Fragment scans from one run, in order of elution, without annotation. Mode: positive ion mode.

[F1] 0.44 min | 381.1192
68.0103	6
70.0653	6
72.0809	6
84.0807	10
110.0708	6
129.1024	13
136.0760	8
147.1119	8
207.1132	6
381.1204	100

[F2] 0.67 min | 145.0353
84.9598	22
97.0076	7
121.9658	10
122.0191	100

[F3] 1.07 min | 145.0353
84.9597	17
97.0074	9
118.0654	9
121.9661	13
122.0192	100

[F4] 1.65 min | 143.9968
78.9971	6
84.9598	100
97.0077	15
102.9700	17
120.0236	41
120.9805	5
121.9660	9
122.0192	59

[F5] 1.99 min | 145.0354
84.9598	13
97.0078	7
104.0087	3
121.9662	13
122.0192	100

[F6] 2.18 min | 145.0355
62.9295	4
84.9598	13
97.0078	7
121.9662	18
122.0193	100

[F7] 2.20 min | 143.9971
84.9598	100
86.0966	6
97.0078	20
102.0132	6
102.9704	14
120.0236	55
121.9662	17
122.0193	72

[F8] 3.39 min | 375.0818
168.9652	7
239.0280	7
306.0346	8
331.0922	32
375.0805	100

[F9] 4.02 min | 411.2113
62.9821	33
64.9777	9
171.9583	2
175.0666	1
235.8558	1
248.2223	1
284.9461	2
302.9599	2
393.2001	6
411.2114	100

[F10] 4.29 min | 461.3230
95.0861	5
120.0073	4
127.1063	5
241.8165	5
389.2521	19
461.3264	100

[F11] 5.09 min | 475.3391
77.0741	1
78.9674	1
82.9450	12
91.9123	2
257.1041	2
279.9820	2
356.0531	2
390.9379	2
475.3393	100

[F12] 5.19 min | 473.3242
80.9483	38
128.9837	6
136.9849	6
223.1041	7
247.8682	6
339.7656	6
354.8134	6
450.2597	10
473.3231	100

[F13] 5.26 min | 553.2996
136.8198	4
148.0735	22
166.0557	5
202.0837	100
269.0702	4
327.1687	19
493.0041	5

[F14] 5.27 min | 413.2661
67.0546	7
93.0699	8
95.0854	10
145.1016	8
157.1012	10
159.1172	11
161.1320	6
183.1174	6
395.2921	8
413.2617	100

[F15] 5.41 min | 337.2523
143.0859	10
145.1007	13
209.1325	20
225.1652	10
227.1427	19
237.1647	11
255.1750	19
309.2573	18
319.2422	35
337.2557	100

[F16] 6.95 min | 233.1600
56.0633	59
99.0084	45
126.0070	44
148.1124	93
174.1284	100
190.1593	51

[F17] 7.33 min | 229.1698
75.9071	3
229.1696	100

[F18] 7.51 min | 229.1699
111.8639	3
229.1699	100

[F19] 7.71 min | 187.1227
69.8812	1
88.0215	8
122.9645	7
154.8606	1
187.1230	100

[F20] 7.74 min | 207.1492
80.9479	3
84.9599	27
102.9703	4
115.9641	100
133.9747	26
143.9964	4
148.1121	11
165.9912	7
184.0019	9
207.1492	43

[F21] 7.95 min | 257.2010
98.8513	7
140.0688	10
183.8355	6
199.1226	8
257.2013	100

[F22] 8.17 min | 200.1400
64.9778	6
74.0967	19
90.9768	11
117.9596	50
132.0004	2
135.9703	17
145.1881	2
170.1482	3
172.0996	6
200.1434	100

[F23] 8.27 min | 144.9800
62.9295	21
103.9556	15
121.9662	100
144.9822	4

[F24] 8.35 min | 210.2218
85.9144	5
117.9594	5
118.1384	5
118.9601	5
119.9572	8
128.9506	44
130.0747	5
146.9612	34
199.0272	5
210.2218	100

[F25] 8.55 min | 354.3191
71.0861	12
75.0262	26
77.0056	46
79.0211	43
93.0367	53
95.0161	100
117.0730	54
131.0885	39
313.2924	15
331.3030	13

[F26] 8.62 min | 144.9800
62.9295	20
103.9556	14
121.9662	100
144.9822	4

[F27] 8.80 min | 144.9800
62.9295	20
103.9556	14
121.9662	100
144.9823	4

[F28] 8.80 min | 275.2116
216.1749	9
275.2127	100

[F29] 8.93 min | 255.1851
61.0818	3
90.0510	3
99.0435	3
102.8593	3
108.0001	3
245.8225	3
255.1859	100

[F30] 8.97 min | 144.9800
62.9295	19
103.9556	13
121.9662	100
144.9822	4

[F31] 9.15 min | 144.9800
62.9295	19
103.9556	13
121.9662	100
144.9822	4

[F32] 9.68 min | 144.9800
62.9295	18
103.9556	14
120.9647	4
121.9662	100
144.9822	4

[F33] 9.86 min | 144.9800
62.9295	20
103.9557	13
121.9662	100
144.9819	4

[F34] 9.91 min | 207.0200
115.9641	100
133.9747	33
165.9922	6
184.0017	13

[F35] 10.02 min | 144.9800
62.9295	18
103.9556	13
121.9662	100
144.9823	5

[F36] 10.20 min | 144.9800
62.9295	16
103.9556	13
121.9662	100
144.9822	5

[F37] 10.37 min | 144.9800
62.9295	22
103.9556	12
121.9662	100
144.9824	6

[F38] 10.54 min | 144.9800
62.9295	20
103.9556	15
121.9662	100
144.9822	4

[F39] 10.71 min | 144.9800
62.9294	18
103.9555	14
121.9661	100
144.9821	5

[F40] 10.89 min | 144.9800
62.9295	19
103.9555	13
121.9662	100
144.9824	4

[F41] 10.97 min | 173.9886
132.0807	100

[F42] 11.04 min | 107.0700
51.4208	6
52.2753	6
56.3293	6
57.5740	6
59.3037	7
67.0095	7
74.6730	6
81.2814	7
99.7940	7
107.0731	100

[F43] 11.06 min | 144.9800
62.9295	18
103.9556	14
121.9661	100
144.9822	4

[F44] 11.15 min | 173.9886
106.1386	24
132.0807	100
151.1059	22

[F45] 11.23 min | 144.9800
62.9295	19
103.9556	14
121.9661	100
144.9822	4

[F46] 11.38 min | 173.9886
113.0695	59
132.0808	100
158.0972	99

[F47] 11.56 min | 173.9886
90.9770	54
132.0806	100

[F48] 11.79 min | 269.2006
58.9849	2
64.9777	4
120.0349	3
269.2015	100

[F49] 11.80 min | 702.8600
90.9767	50
158.9642	57
226.9516	100
362.9262	12

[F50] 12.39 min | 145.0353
62.9296	4
84.9599	10
97.0078	7
104.0084	3
121.9663	16
122.0193	100

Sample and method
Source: Rattus norvegicus
Acquired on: Q Exactive
Setting: site NY
Method: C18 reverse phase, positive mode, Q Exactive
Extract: 50% MeOH
Material: cecum
Project: CMI - SEED - Cecum Metabolomics
Accession: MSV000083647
